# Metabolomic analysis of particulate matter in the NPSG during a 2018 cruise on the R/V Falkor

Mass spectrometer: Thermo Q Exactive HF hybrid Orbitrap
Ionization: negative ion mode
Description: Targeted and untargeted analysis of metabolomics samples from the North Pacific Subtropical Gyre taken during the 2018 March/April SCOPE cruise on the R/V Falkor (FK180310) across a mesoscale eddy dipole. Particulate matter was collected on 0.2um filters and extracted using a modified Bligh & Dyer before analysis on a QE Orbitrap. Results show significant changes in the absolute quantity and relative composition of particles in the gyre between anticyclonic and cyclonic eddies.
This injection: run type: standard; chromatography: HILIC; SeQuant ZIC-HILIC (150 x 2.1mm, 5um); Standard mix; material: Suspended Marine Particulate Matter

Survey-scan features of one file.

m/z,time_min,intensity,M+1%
80.964,18.62,4.2e5,-
207.953,18.62,1.5e5,-
210.078,18.62,1.2e5,-
95.979,18.62,1.1e5,-
151.061,18.62,7.4e4,-
199.170,18.65,1.2e5,-
125.899,18.65,8.9e4,-
60.979,18.66,1.9e5,-
101.034,18.66,1.4e5,-
60.870,18.68,5.0e5,-
123.901,18.68,2.6e5,-
227.321,18.71,1.7e5,-
107.037,18.71,9.6e4,-
116.927,18.72,8.7e4,-
208.949,18.74,1.6e5,-
158.046,18.74,1.2e5,-
311.897,18.74,1.2e5,-
129.091,18.74,9.0e4,-
61.027,18.75,2.9e5,-
560.876,18.75,1.2e5,-
185.082,18.77,1.1e5,-
171.138,18.77,6.4e4,-
93.008,18.78,3.4e5,-
149.046,18.78,3.3e5,-
161.046,18.78,2.8e5,-
134.071,18.78,1.8e5,-
178.062,18.78,1.5e5,-
135.030,18.78,1.4e5,-
164.082,18.78,9.4e4,-
220.179,18.78,7.4e4,-
187.062,18.80,2.9e5,-
89.013,18.80,1.3e5,-
100.003,18.80,1.0e5,-
107.933,18.81,7.2e4,-
96.056,18.83,1.8e5,-
191.057,18.83,1.7e5,-
133.059,18.83,1.6e5,-
120.019,18.84,1.7e5,-
191.093,18.84,1.0e5,-
60.967,18.86,5.6e5,-
94.963,18.86,1.5e5,-
263.912,18.86,7.4e4,-
159.067,18.87,4.9e5,-
123.055,18.87,4.9e5,-
121.040,18.87,3.6e5,-
111.055,18.87,3.5e5,-
99.019,18.87,3.2e5,-
69.008,18.87,2.9e5,-
94.003,18.87,2.5e5,-
67.029,18.87,2.4e5,-
96.008,18.87,2.3e5,-
94.029,18.87,1.8e5,-
205.072,18.87,1.6e5,-
98.035,18.87,1.6e5,-
127.050,18.87,1.6e5,-
83.993,18.87,1.6e5,-
104.024,18.87,1.3e5,-
160.062,18.87,1.2e5,-
174.078,18.87,1.1e5,-
61.017,18.89,2.6e5,-
174.940,18.89,1.6e5,-
110.043,18.89,1.3e5,-
165.077,18.89,1.2e5,-
96.959,18.92,3.9e5,-
105.935,18.92,1.6e5,-
61.010,18.94,1.5e5,-
136.978,18.94,1.4e5,-
60.980,18.95,1.3e5,-
171.138,18.95,8.5e4,-
60.974,18.97,1.5e5,-
89.023,19.01,1.0e5,-
87.019,19.01,9.1e4,-
61.027,19.03,2.7e5,-
60.957,19.03,2.2e5,-
208.949,19.03,1.3e5,-
200.057,19.03,1.1e5,-
193.073,19.03,1.0e5,-
159.030,19.03,8.7e4,-
135.030,19.04,9.6e4,-
78.918,19.06,1.6e5,-
60.870,19.07,5.0e5,-
160.062,19.07,1.4e5,-
61.037,19.07,1.2e5,-
165.077,19.07,1.1e5,-
179.057,19.07,1.1e5,-
183.067,19.07,1.1e5,-
84.019,19.07,9.9e4,-
164.082,19.07,9.8e4,-
178.062,19.10,1.5e5,-
67.029,19.10,1.4e5,-
108.056,19.10,1.3e5,-
83.993,19.10,1.0e5,-
214.080,19.10,7.1e4,-
60.869,19.13,3.8e5,-
90.009,19.13,3.5e5,-
173.046,19.13,3.2e5,-
133.040,19.13,2.9e5,-
119.024,19.13,2.7e5,-
144.056,19.13,2.4e5,-
201.078,19.13,2.0e5,-
89.013,19.13,1.9e5,-
151.050,19.13,1.5e5,-
191.057,19.13,1.4e5,-
205.072,19.13,1.3e5,-
184.062,19.13,1.2e5,-
228.089,19.13,1.2e5,-
158.046,19.13,1.2e5,-
161.082,19.13,1.1e5,-
180.077,19.13,9.2e4,-
99.044,19.13,8.6e4,-
108.039,19.13,7.4e4,-
60.976,19.15,1.2e5,-
61.004,19.16,1.6e5,-
213.073,19.21,1.1e5,-
85.028,19.21,9.8e4,-
199.170,19.22,1.0e5,-
134.985,19.24,9.6e4,-
60.974,19.25,1.8e5,-
121.028,19.25,1.6e5,-
61.009,19.27,1.6e5,-
198.956,19.28,1.1e5,-
101.034,19.30,1.2e5,-
152.046,19.31,2.7e5,-
176.046,19.31,1.3e5,-
136.978,19.31,1.2e5,-
249.970,19.31,1.1e5,-
61.017,19.33,2.4e5,-
115.039,19.33,1.7e5,-
179.057,19.33,1.3e5,-
135.030,19.33,8.0e4,-
114.935,19.34,3.7e5,-
61.027,19.34,3.0e5,-
105.935,19.34,1.5e5,-
125.899,19.34,1.3e5,-
85.028,19.36,9.0e4,-
165.077,19.37,1.0e5,-
100.003,19.37,9.5e4,-
227.320,19.39,1.9e5,-
164.082,19.39,1.6e5,-
188.057,19.39,1.2e5,-
142.040,19.39,1.2e5,-
185.082,19.39,1.1e5,-
160.062,19.39,1.0e5,-
83.993,19.39,1.0e5,-
225.089,19.39,9.7e4,-
128.034,19.39,9.3e4,-
107.043,19.40,4.4e5,-
177.041,19.40,8.2e4,-
157.997,19.40,8.0e4,-
66.009,19.42,5.0e5,-
134.071,19.42,1.6e5,-
205.072,19.42,1.6e5,-
137.046,19.42,1.4e5,-
94.004,19.42,1.3e5,-
61.004,19.45,2.0e5,-
178.061,19.45,1.5e5,-
213.073,19.45,1.0e5,-
60.870,19.46,5.9e5,-
147.067,19.48,3.1e5,-
146.035,19.48,3.0e5,-
139.050,19.48,2.3e5,-
174.067,19.48,2.1e5,-
110.043,19.48,1.9e5,-
184.062,19.48,1.7e5,-
213.089,19.48,1.2e5,-
87.019,19.48,1.0e5,-
133.051,19.49,4.3e5,-
135.030,19.49,1.1e5,-
95.979,19.51,1.4e5,-
199.170,19.51,1.0e5,-
129.091,19.51,8.5e4,-
69.008,19.52,2.3e5,-
140.046,19.52,2.3e5,-
158.046,19.52,1.5e5,-
112.039,19.52,1.5e5,-
176.057,19.52,1.1e5,-
191.093,19.52,1.0e5,-
94.913,19.52,9.6e4,-
95.060,19.52,7.7e4,-
116.927,19.55,1.0e5,-
90.009,19.57,4.1e5,-
160.051,19.57,3.6e5,-
146.071,19.57,2.8e5,-
116.024,19.57,2.5e5,-
200.057,19.57,1.5e5,-
119.060,19.57,1.3e5,-
203.093,19.57,1.1e5,-
60.870,19.58,5.0e5,-
61.009,19.58,1.8e5,-
108.019,19.63,5.6e5,-
99.019,19.63,4.0e5,-
189.078,19.63,3.8e5,-
60.979,19.63,1.8e5,-
159.030,19.63,1.7e5,-
135.019,19.63,1.6e5,-
110.024,19.63,1.5e5,-
193.073,19.63,1.2e5,-
165.077,19.63,1.2e5,-
151.050,19.63,1.0e5,-
61.027,19.65,2.2e5,-
84.019,19.66,1.7e5,-
61.002,19.72,5.0e5,-
61.027,19.72,2.8e5,-
60.957,19.72,2.0e5,-
85.028,19.72,1.3e5,-
227.320,19.74,1.6e5,-
96.910,19.74,9.3e4,-
114.019,19.75,2.8e5,-
69.008,19.75,2.6e5,-
196.062,19.75,9.4e4,-
207.953,19.78,8.2e4,-
61.009,19.80,1.5e5,-
208.949,19.80,1.3e5,-
89.023,19.83,1.4e5,-
180.957,19.83,1.1e5,-
135.970,19.83,8.1e4,-
136.978,19.84,1.2e5,-
185.082,19.84,1.1e5,-
60.869,19.86,4.8e5,-
61.036,19.86,2.0e5,-
199.062,19.86,7.4e4,-
112.039,19.87,9.3e4,-
108.019,19.89,5.2e5,-
93.008,19.89,3.7e5,-
147.067,19.89,3.5e5,-
69.008,19.89,3.1e5,-
76.003,19.89,2.9e5,-
84.008,19.89,2.1e5,-
89.013,19.89,1.8e5,-
83.993,19.89,1.6e5,-
98.035,19.89,1.5e5,-
227.323,19.92,2.1e5,-
129.055,19.92,1.5e5,-
87.019,19.92,1.0e5,-
165.077,19.96,1.3e5,-
164.082,19.96,1.2e5,-
249.970,19.96,1.1e5,-
61.027,19.98,2.8e5,-
134.960,19.98,1.5e5,-
124.051,19.99,4.4e5,-
138.066,19.99,3.5e5,-
172.062,19.99,2.9e5,-
138.030,19.99,2.2e5,-
198.078,19.99,2.1e5,-
201.078,19.99,1.9e5,-
179.057,19.99,1.7e5,-
135.030,19.99,1.7e5,-
188.057,19.99,1.5e5,-
110.024,19.99,1.3e5,-
160.062,19.99,1.1e5,-
191.093,19.99,1.1e5,-
137.046,19.99,1.1e5,-
183.067,19.99,1.0e5,-
118.040,20.01,5.5e5,-
133.051,20.01,4.5e5,-
90.009,20.01,3.8e5,-
187.062,20.01,2.9e5,-
119.024,20.01,2.7e5,-
202.073,20.01,2.7e5,-
174.067,20.01,1.7e5,-
142.040,20.01,1.5e5,-
120.019,20.01,1.5e5,-
134.071,20.01,1.5e5,-
89.023,20.01,1.3e5,-
211.073,20.01,9.2e4,-
203.057,20.01,7.8e4,-
135.067,20.01,7.1e4,-
205.072,20.02,1.6e5,-
184.062,20.02,1.5e5,-
176.046,20.02,1.4e5,-
210.078,20.02,1.4e5,-
60.974,20.04,1.6e5,-
101.034,20.04,1.1e5,-
157.015,20.05,1.5e5,-
171.138,20.07,8.5e4,-
193.973,20.12,7.8e4,-
135.055,20.16,2.1e5,-
210.078,20.16,1.6e5,-
188.057,20.16,1.5e5,-
158.046,20.16,1.2e5,-
119.060,20.16,1.2e5,-
204.088,20.16,1.0e5,-
130.040,20.18,5.8e5,-
189.078,20.18,3.0e5,-
137.940,20.18,2.5e5,-
60.870,20.19,4.3e5,-
133.059,20.19,1.5e5,-
184.937,20.21,2.0e5,-
127.039,20.21,7.5e4,-
67.029,20.24,2.2e5,-
178.062,20.24,1.6e5,-
129.055,20.24,1.4e5,-
117.003,20.24,9.2e4,-
110.024,20.24,8.3e4,-
196.062,20.24,7.4e4,-
95.024,20.25,5.7e5,-
82.040,20.25,5.3e5,-
65.997,20.25,5.1e5,-
123.055,20.25,5.1e5,-
175.062,20.25,5.0e5,-
125.035,20.25,4.3e5,-
149.046,20.25,3.4e5,-
97.040,20.25,3.1e5,-
164.046,20.25,2.9e5,-
116.024,20.25,2.6e5,-
113.034,20.25,2.6e5,-
94.003,20.25,2.2e5,-
76.003,20.25,2.1e5,-
228.089,20.25,1.6e5,-
134.071,20.25,1.6e5,-
120.019,20.25,1.5e5,-
127.050,20.25,1.4e5,-
179.057,20.25,1.3e5,-
193.073,20.25,1.2e5,-
160.062,20.25,1.2e5,-
154.061,20.25,1.2e5,-
112.039,20.25,1.1e5,-
213.073,20.25,1.1e5,-
60.957,20.28,2.9e5,-
162.066,20.30,4.0e5,-
61.027,20.30,2.6e5,-
141.066,20.30,7.3e4,-
135.944,20.31,5.2e5,-
166.061,20.31,2.0e5,-
164.082,20.31,1.1e5,-
128.034,20.31,8.6e4,-
99.044,20.33,7.7e4,-
200.094,20.34,1.0e5,-
94.913,20.36,9.6e4,-
60.967,20.37,5.0e5,-
96.911,20.39,1.4e5,-
176.046,20.39,1.1e5,-
110.024,20.39,9.9e4,-
258.944,20.39,9.4e4,-
100.003,20.39,9.3e4,-
132.019,20.39,9.0e4,-
60.870,20.40,4.1e5,-
103.039,20.42,2.6e5,-
227.324,20.42,1.9e5,-
89.023,20.42,1.3e5,-
61.036,20.43,2.0e5,-
109.941,20.43,1.4e5,-
129.091,20.43,1.1e5,-
210.059,20.43,7.3e4,-
111.055,20.45,3.6e5,-
230.967,20.45,1.2e5,-
204.089,20.45,1.2e5,-
179.057,20.45,1.2e5,-
76.997,20.46,1.2e5,-
95.979,20.46,1.1e5,-
165.077,20.46,8.1e4,-
101.034,20.49,1.1e5,-
174.067,20.49,1.1e5,-
121.028,20.49,1.1e5,-
134.985,20.49,7.4e4,-
60.870,20.51,3.5e5,-
161.082,20.51,7.5e4,-
134.984,20.52,7.8e4,-
61.027,20.54,2.5e5,-
60.974,20.55,1.4e5,-
207.953,20.55,1.0e5,-
246.930,20.57,1.7e5,-
214.080,20.57,7.5e4,-
122.966,20.58,2.8e5,-
60.978,20.58,1.2e5,-
78.918,20.58,1.2e5,-
156.939,20.58,9.3e4,-
61.017,20.60,5.0e5,-
227.320,20.60,1.6e5,-
213.073,20.60,1.1e5,-
138.913,20.60,1.1e5,-
227.325,20.61,1.6e5,-
61.027,20.63,2.8e5,-
117.003,20.63,7.7e4,-
61.009,20.65,1.3e5,-
188.057,20.65,1.3e5,-
182.955,20.65,8.9e4,-
157.015,20.68,1.5e5,-
178.062,20.68,1.3e5,-
110.024,20.68,1.3e5,-
179.057,20.68,1.0e5,-
210.078,20.68,9.2e4,-
94.004,20.69,1.2e5,-
135.030,20.69,9.5e4,-
199.170,20.71,1.1e5,-
142.040,20.71,9.1e4,-
208.949,20.72,1.1e5,-
272.924,20.72,9.6e4,-
121.028,20.74,1.5e5,-
162.959,20.74,1.1e5,-
135.970,20.74,8.0e4,-
227.320,20.75,1.9e5,-
69.008,20.75,1.5e5,-
191.057,20.75,1.4e5,-
104.024,20.75,1.2e5,-
174.940,20.75,1.2e5,-
61.017,20.77,2.7e5,-
200.953,20.77,1.0e5,-
89.013,20.78,1.3e5,-
89.023,20.78,1.3e5,-
